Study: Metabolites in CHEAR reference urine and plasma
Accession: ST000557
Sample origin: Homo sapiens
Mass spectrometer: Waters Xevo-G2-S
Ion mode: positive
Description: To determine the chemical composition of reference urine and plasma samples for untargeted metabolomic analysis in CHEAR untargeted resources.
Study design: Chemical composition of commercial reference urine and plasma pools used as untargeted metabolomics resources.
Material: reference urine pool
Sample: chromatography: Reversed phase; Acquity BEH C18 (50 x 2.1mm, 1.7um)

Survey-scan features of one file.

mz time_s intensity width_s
105.954 469 6.0e2 24
349.255 469 5.6e2 10
133.033 469 5.5e2 17
480.389 469 5.3e2 10
131.533 470 5.7e3 108
103.955 470 1.3e3 33
450.316 470 8.7e2 8
184.113 470 6.9e2 22
556.275 470 6.6e2 27
332.330 470 6.2e2 10
356.840 470 6.0e2 16
194.122 470 5.2e2 7
448.362 471 9.4e3 4
174.087 471 1.6e3 8
140.993 471 1.5e3 11
399.253 471 1.3e3 9
436.353 471 8.9e2 7
284.210 471 6.1e2 4
149.086 471 5.8e2 6
425.286 472 2.5e3 6
448.382 472 1.7e3 7
742.500 472 1.2e3 5
107.059 472 9.4e2 43
162.907 472 6.3e2 16
174.095 473 8.3e2 5
382.317 473 6.4e2 20
486.357 473 5.6e2 8
252.067 474 2.3e3 14
639.409 474 7.2e2 14
252.227 474 6.4e2 9
452.336 474 5.6e2 3
406.335 474 5.3e2 10
171.148 475 1.7e3 31
399.242 475 1.2e3 8
662.484 475 1.0e3 7
184.109 475 8.7e2 9
124.085 475 7.9e2 8
416.286 475 7.0e2 3
125.984 475 6.1e2 5
450.308 475 5.4e2 5
279.093 476 7.6e3 59
358.203 476 1.1e3 13
284.326 476 8.7e2 8
360.178 476 7.4e2 9
399.260 476 7.1e2 8
400.390 476 6.1e2 3
537.530 476 5.2e2 10
114.066 477 1.1e3 69
284.205 477 7.7e2 7
473.393 477 6.7e2 11
194.118 477 6.6e2 12
582.596 477 6.0e2 5
280.083 477 5.7e2 17
144.982 478 6.6e3 35
130.159 478 3.0e3 89
678.479 478 8.8e2 14
450.323 478 7.7e2 7
429.408 478 7.7e2 7
556.284 478 5.8e2 21
332.335 478 5.8e2 24
416.272 478 5.2e2 10
431.384 479 1.5e5 4
408.307 479 1.1e4 5
228.195 479 5.3e3 4
634.458 479 1.3e3 12
132.527 479 1.2e3 8
174.090 479 1.2e3 4
590.425 479 1.1e3 8
618.453 479 9.3e2 4
574.437 479 5.8e2 17
118.065 480 5.5e2 6
556.272 483 5.2e2 4
102.034 485 2.7e3 6
556.282 490 6.0e2 10
556.274 519 8.7e2 12
556.282 566 6.5e2 5
556.283 583 5.2e2 9
